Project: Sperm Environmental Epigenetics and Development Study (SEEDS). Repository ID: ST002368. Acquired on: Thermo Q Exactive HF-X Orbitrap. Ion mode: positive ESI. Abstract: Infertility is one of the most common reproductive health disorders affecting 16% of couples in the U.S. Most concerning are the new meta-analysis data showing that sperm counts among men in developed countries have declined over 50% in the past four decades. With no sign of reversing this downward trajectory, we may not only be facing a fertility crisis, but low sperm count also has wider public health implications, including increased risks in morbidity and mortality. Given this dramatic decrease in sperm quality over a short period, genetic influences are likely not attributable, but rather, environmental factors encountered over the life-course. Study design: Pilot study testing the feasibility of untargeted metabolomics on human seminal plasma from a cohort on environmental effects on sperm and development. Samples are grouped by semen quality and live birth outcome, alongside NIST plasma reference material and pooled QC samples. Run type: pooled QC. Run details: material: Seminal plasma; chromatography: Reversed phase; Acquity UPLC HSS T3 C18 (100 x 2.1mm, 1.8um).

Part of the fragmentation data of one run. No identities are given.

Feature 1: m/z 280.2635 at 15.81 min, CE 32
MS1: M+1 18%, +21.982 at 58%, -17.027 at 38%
57.0701 70
80.9474 45
81.0701 46
104.1064 64
112.9915 54
149.0246 100
150.0276 91
180.8878 57
184.0742 67
208.8840 44
209.8773 51
245.2266 47
251.9037 53
263.2364 43

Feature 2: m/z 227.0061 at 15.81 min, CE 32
84.9595 46
90.9767 34
104.9483 24
106.9636 21
134.9588 100
152.9695 25
159.0129 17
180.9629 59
182.9629 17
185.0295 38
195.1003 57
209.1155 35
212.9451 37
215.0397 58

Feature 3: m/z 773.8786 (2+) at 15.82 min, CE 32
184.0730 45
405.8736 13
435.9215 13
439.9157 52
584.9142 21
596.8919 23
598.8911 100
599.8922 29
612.9000 18
757.8674 37
758.8673 18
771.8737 15
916.8522 27
917.8428 18

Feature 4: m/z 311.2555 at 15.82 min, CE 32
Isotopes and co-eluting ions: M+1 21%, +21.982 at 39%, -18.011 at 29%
73.0474 44
80.9477 53
81.0693 56
95.0855 64
104.1070 49
109.1014 47
153.1287 45
202.8742 37
218.8691 40
225.0441 100
241.0365 51
279.1561 40
279.2309 76
296.9151 55

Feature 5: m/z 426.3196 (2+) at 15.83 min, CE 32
86.0966 8
104.1072 3
129.5253 5
162.9473 10
180.9581 14
184.0737 14
198.9684 8
240.0329 8
243.6385 4
264.2696 21
265.2741 4
417.3145 31
417.8171 14
426.3232 100

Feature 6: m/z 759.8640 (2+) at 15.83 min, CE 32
184.0732 11
291.8042 7
405.8741 11
435.9209 9
439.9154 23
453.9301 11
584.9003 7
596.8986 16
597.9003 8
598.8912 100
599.8914 30
600.8936 7
757.8674 17
920.8373 10

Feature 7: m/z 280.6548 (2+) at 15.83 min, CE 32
104.1070 22
112.9914 14
120.5197 12
129.5246 32
148.5324 91
157.5376 68
164.5453 13
184.0739 30
240.0994 17
271.6483 21
280.6549 100
299.0616 11
321.2094 18
339.2213 10

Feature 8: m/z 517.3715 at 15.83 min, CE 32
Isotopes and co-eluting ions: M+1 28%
80.9478 4
104.1072 6
182.8907 3
325.3866 3
517.3732 100

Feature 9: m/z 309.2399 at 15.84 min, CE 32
72.9369 44
80.9478 19
190.8737 51
191.8805 24
206.8678 42
208.8843 100
209.8874 20
218.8668 17
221.1530 13
224.8801 16
236.8757 22
262.8933 34
276.9464 15
294.9603 41

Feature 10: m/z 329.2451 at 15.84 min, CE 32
80.9482 10
82.9452 6
84.9378 4
98.9842 86
174.9924 16
176.9916 11
190.8739 3
208.8873 4
282.9385 4
294.9615 9
329.2480 100

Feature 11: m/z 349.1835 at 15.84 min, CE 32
62.8944 1
105.0337 4
139.0151 3
200.8752 2
216.8730 3
265.8352 2
272.9812 11
301.3680 2
302.9488 4
320.9552 5
349.1821 100

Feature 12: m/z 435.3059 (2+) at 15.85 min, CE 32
86.0965 13
104.1068 3
124.9997 5
181.0520 3
184.0736 100
185.0768 4
256.0026 12
257.0058 3
264.2686 28
265.2726 7
425.8022 37
426.3022 14
426.8006 14
668.5271 4

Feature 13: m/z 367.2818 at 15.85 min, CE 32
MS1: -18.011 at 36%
80.9478 9
100.9537 4
302.7961 6
335.1740 5
338.9325 12
367.2865 100

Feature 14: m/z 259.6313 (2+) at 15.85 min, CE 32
136.9316 28
154.9415 19
185.9287 16
192.9584 15
203.9393 15
210.9670 22
213.9605 26
215.0401 84
219.8764 23
231.9695 15
245.0504 100
457.2066 34
475.2141 86
476.2185 18

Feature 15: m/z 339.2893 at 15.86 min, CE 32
55.0546 49
57.0339 24
57.0703 28
67.0545 45
69.0701 100
81.0700 70
83.0856 83
93.0698 25
95.0857 87
97.1014 63
109.1013 50
121.1015 44
135.1172 33
310.9304 23

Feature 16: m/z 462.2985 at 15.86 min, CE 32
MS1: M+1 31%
155.0095 90
216.0080 19
265.2536 43
290.2885 19
308.2953 52
462.2943 100

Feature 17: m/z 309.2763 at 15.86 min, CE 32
72.9372 40
173.8706 16
190.8735 48
191.8794 21
206.8695 30
208.8837 100
218.8678 16
224.8804 18
236.8793 16
262.8931 29
264.9103 16
276.9514 13
280.8485 14
294.9615 40

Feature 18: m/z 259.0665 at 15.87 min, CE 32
136.9311 36
154.9431 27
172.9521 10
185.0297 32
192.9576 14
197.0308 13
210.9678 20
212.9458 13
215.0403 90
218.8691 15
219.8752 8
227.0466 11
228.9802 10
245.0506 100

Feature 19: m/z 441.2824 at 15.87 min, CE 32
80.9481 49
176.9937 100
184.0769 29
184.9502 65
315.1573 38
425.2973 47
425.8086 39

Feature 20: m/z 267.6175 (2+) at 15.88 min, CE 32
57.0702 19
69.0701 20
81.0701 23
83.0856 19
95.0852 27
106.9642 23
195.9464 34
213.9560 100
220.9565 21
226.9403 48
269.9821 38
417.1462 21
473.1751 54
491.1865 25

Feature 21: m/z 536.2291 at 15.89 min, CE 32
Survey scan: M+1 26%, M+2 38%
167.0354 5
181.0525 7
185.9451 7
213.9420 32
215.9569 51
228.9414 24
269.9695 7
271.9831 100
293.9782 5
294.9877 5
321.0035 13
363.0515 5
377.0713 7
475.1763 45

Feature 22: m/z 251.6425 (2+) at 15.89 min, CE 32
57.0702 14
98.9842 95
99.0803 36
109.1000 13
142.9997 18
158.9941 15
161.0111 40
173.0108 100
180.9239 13
191.0226 17
195.9124 20
206.9792 14
219.0172 40
220.0148 17

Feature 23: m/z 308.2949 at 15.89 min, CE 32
72.9375 8
80.9479 4
190.8746 8
191.8826 3
203.8739 4
206.8701 5
208.8834 20
218.8671 4
224.8795 4
262.8962 8
279.8506 4
294.9601 7
302.7858 4
308.2975 100

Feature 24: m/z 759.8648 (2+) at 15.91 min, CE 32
184.0736 13
397.9037 6
405.8736 11
435.9223 8
439.9153 23
453.9283 11
584.9036 7
596.8981 16
597.9017 8
598.8915 100
599.8915 31
600.8896 7
757.8658 19
920.8416 11

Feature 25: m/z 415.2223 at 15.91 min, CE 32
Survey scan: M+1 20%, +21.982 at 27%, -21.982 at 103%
60.0451 1
70.0645 1
80.9474 1
91.0537 2
97.1218 1
123.0234 2
176.9611 1
176.9927 15
415.2184 100

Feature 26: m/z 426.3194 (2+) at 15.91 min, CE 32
86.0961 8
104.1073 3
129.5252 3
162.9469 11
180.9569 13
184.0737 14
198.9680 7
240.0305 6
243.6377 5
264.2686 18
307.2089 3
417.3145 22
417.8159 11
426.3191 100

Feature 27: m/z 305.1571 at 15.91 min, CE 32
51.9403 6
67.9349 10
201.8655 13
202.8734 32
203.8796 9
216.8886 5
218.8682 37
219.8744 12
220.8841 49
230.8683 4
234.9013 8
242.9033 5
290.9629 13
305.1585 100

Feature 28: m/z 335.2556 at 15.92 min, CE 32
61.0279 5
80.9478 9
85.1009 10
91.0542 9
148.8533 5
149.0218 13
194.7703 5
216.8758 7
222.8822 5
302.7938 6
303.1419 20
303.2242 11
320.9261 9
335.2579 100

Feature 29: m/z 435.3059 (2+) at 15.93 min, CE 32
86.0964 13
104.1067 3
125.0006 5
181.0523 3
184.0735 100
185.0769 4
195.0680 3
256.0018 11
264.2689 27
265.2721 5
425.8021 34
426.3030 14
426.7997 15
668.5297 4

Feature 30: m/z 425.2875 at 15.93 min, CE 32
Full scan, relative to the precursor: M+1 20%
184.0740 1
256.0021 1
264.2701 1
365.1942 2
425.2907 100

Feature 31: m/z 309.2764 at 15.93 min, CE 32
72.9370 19
80.9477 7
84.9381 6
190.8725 17
191.8801 7
206.8682 12
208.8836 45
218.8685 10
224.8792 9
236.8800 8
262.8919 15
276.9524 6
294.9594 15
309.2751 100

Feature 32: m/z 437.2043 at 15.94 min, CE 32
86.0964 7
95.0858 1
124.9379 4
124.9996 3
184.0737 41
185.0775 5
186.0769 1
259.0000 1
264.2688 9
265.2738 3
412.2905 2
427.2975 2
427.8015 3
437.2053 100

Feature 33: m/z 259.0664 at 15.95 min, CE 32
80.9479 10
82.9458 7
84.9600 6
167.0204 13
185.0303 27
197.0306 15
201.0246 7
212.9473 10
215.0400 93
218.8675 17
219.8745 10
227.0504 10
230.9554 8
245.0505 100

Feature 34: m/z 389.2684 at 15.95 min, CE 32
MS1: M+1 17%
80.9486 59
82.9450 27
121.1153 25
149.0239 100
268.7839 23

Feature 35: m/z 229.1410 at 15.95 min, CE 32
136.9549 68
143.0019 37
166.9451 37
182.9402 67
184.9558 38
185.0317 54
186.9328 25
196.9573 65
197.0423 48
197.0803 39
201.2001 27
214.9684 50
215.0403 100
218.8683 63

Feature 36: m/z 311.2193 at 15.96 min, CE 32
73.0482 55
80.9479 81
95.0860 100
96.9386 59
109.1001 71
161.0948 69
215.8888 57
225.0419 94
296.9169 84
302.8087 69

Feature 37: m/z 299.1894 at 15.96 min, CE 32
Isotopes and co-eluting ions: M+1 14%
56.9649 5
71.9510 2
72.9590 1
95.0862 2
198.8819 2
200.8978 3
213.9054 2
216.8878 2
217.2635 2
253.8521 2
267.1635 26
268.9576 2
285.0226 2
285.1736 100

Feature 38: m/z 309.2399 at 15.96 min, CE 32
72.9367 34
84.9376 12
102.9495 9
111.0433 10
190.8746 36
191.8791 22
206.8678 27
208.8837 100
224.8791 24
236.8789 16
252.8729 10
262.8943 35
276.9521 8
294.9557 30

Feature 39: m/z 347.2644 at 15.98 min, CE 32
233.0714 8
279.1054 8
281.1206 18
283.1365 22
287.2097 7
298.9516 11
299.1216 6
301.1469 100
305.2160 11
315.1635 15
319.1576 29
347.2612 24

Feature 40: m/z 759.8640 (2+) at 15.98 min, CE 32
184.0738 18
405.8737 13
435.9208 11
439.9160 28
440.9182 6
453.9270 11
584.8995 8
596.8978 17
597.9059 7
598.8909 100
599.8912 30
600.8891 7
757.8683 18
920.8381 12

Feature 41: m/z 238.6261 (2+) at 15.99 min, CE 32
59.7869 20
89.0598 30
99.0799 27
136.9319 66
154.9422 41
206.9891 28
208.0724 26
224.0640 63
224.9562 42
225.0468 56
241.0374 32
415.1948 34
433.2045 100
434.2042 37

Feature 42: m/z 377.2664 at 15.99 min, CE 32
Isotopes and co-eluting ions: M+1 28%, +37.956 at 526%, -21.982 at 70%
96.9395 2
165.9043 2
202.8727 3
218.8643 3
278.9436 3
296.9534 6
302.7958 3
314.9689 3
316.9545 3
321.3799 3
349.4081 12
349.9085 4
377.2689 100

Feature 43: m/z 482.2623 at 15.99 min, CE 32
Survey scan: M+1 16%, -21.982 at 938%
62.9817 5
124.9378 17
167.9799 61
182.9787 2
185.9906 3
204.0004 3
226.0208 2
228.9377 6
229.9396 3
419.8558 3
421.2094 100
439.2175 4
450.1759 2
482.2612 82

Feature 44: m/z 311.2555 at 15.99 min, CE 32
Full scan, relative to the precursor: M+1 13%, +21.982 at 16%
95.0863 78
97.1028 39
159.1265 83
208.8833 48
216.7460 46
218.8687 56
225.0431 100
275.8488 49

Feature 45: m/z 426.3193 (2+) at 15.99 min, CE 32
86.0966 9
129.5250 5
162.9467 10
180.9574 14
184.0735 13
198.9680 9
234.6326 4
240.0314 7
243.6388 3
264.2685 20
265.2724 3
417.3141 25
417.8175 10
426.3212 100

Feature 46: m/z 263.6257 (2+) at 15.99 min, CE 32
72.9374 56
81.0699 48
95.0858 34
109.1016 50
206.8695 34
208.8851 65
209.8879 35
224.9651 60
226.4542 60
227.4521 100
234.4579 62
236.4573 38
245.2261 40
450.1741 59

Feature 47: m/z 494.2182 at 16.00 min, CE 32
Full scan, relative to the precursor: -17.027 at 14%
172.9164 11
182.9362 11
210.9307 10
213.9423 22
226.9399 20
228.9406 71
238.9619 12
250.9611 25
254.9360 21
264.9796 14
269.9665 13
353.3056 18
437.2060 12
494.2110 100

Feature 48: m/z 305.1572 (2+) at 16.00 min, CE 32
67.9349 6
201.8661 10
202.8734 31
203.8788 7
216.8918 5
218.8683 34
219.8746 10
220.8842 41
230.8679 5
234.8983 7
242.9040 7
290.9637 17
305.1586 100
308.9735 19

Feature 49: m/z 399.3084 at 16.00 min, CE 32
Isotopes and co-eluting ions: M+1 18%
161.0186 86
242.0720 51
296.2948 100
314.1127 60

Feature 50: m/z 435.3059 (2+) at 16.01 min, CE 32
86.0965 14
93.0699 2
125.0001 6
181.0530 4
184.0734 100
185.0779 4
256.0016 10
259.0013 3
264.2682 26
265.2733 6
425.8018 36
426.3013 14
426.8012 13
668.5244 3

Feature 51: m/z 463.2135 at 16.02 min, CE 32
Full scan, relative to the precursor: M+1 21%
80.9484 4
136.9311 36
154.9416 27
172.9518 8
192.9577 17
210.9677 25
228.9788 8
375.1614 4
431.1834 20
449.1974 100

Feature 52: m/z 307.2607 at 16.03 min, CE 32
51.9402 15
202.8731 40
203.8749 17
204.8741 21
206.8909 13
218.8689 32
219.8695 14
220.8833 59
221.8814 30
222.8846 38
242.9087 16
278.8487 23
279.8507 12
307.2566 100

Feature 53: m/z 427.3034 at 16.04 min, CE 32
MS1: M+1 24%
86.0967 1
162.9450 1
180.9561 1
184.0730 2
188.9444 2
189.0152 1
198.9689 1
240.0327 1
264.2665 2
265.2710 1
301.1414 2
315.1203 1
417.8172 2
427.3069 100

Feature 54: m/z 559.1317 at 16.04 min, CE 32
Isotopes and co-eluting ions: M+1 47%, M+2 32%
80.9480 1
285.7448 1
302.7788 1
515.6993 1
559.1299 100

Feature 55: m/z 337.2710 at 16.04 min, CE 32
63.0420 10
81.0531 22
99.0629 100
201.8662 13
202.8728 45
203.8793 12
208.8836 11
218.8668 58
219.8716 14
220.8841 49
263.2547 21
290.9646 35
308.8952 11
308.9789 31

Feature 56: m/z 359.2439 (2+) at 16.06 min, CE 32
57.0702 55
71.0856 50
81.0698 24
85.1012 33
95.0856 38
109.1014 24
208.9962 34
239.2375 21
240.1289 66
241.0214 100
405.2147 54
406.2109 25
461.2397 23
479.2511 21

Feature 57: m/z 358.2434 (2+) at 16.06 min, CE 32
57.0702 41
71.0855 42
81.0698 21
83.0858 18
85.1012 27
95.0855 36
109.1010 21
164.9845 46
238.0253 21
239.0213 53
311.1678 33
329.1761 22
403.2141 100
459.2419 22

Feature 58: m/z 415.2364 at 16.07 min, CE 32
112.9913 4
131.0015 4
176.9921 46
295.1942 75
313.1182 2
313.2048 100
327.2235 5
331.2161 10
369.2318 17

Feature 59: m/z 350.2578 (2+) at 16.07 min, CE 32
57.0702 7
112.0282 100
131.0017 16
202.8737 10
218.8691 6
223.0486 21
231.1431 66
231.6451 14
295.1952 11
304.9430 14
313.2017 9
322.9544 8
350.2614 55
387.2418 9

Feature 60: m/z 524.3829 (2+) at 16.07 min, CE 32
85.1006 11
86.0959 12
95.0854 14
104.1071 64
184.0739 100
239.2357 14
239.6331 11
240.1296 38
240.6269 14
241.0191 28
313.2797 11
359.2421 40
359.7458 24
405.2134 19
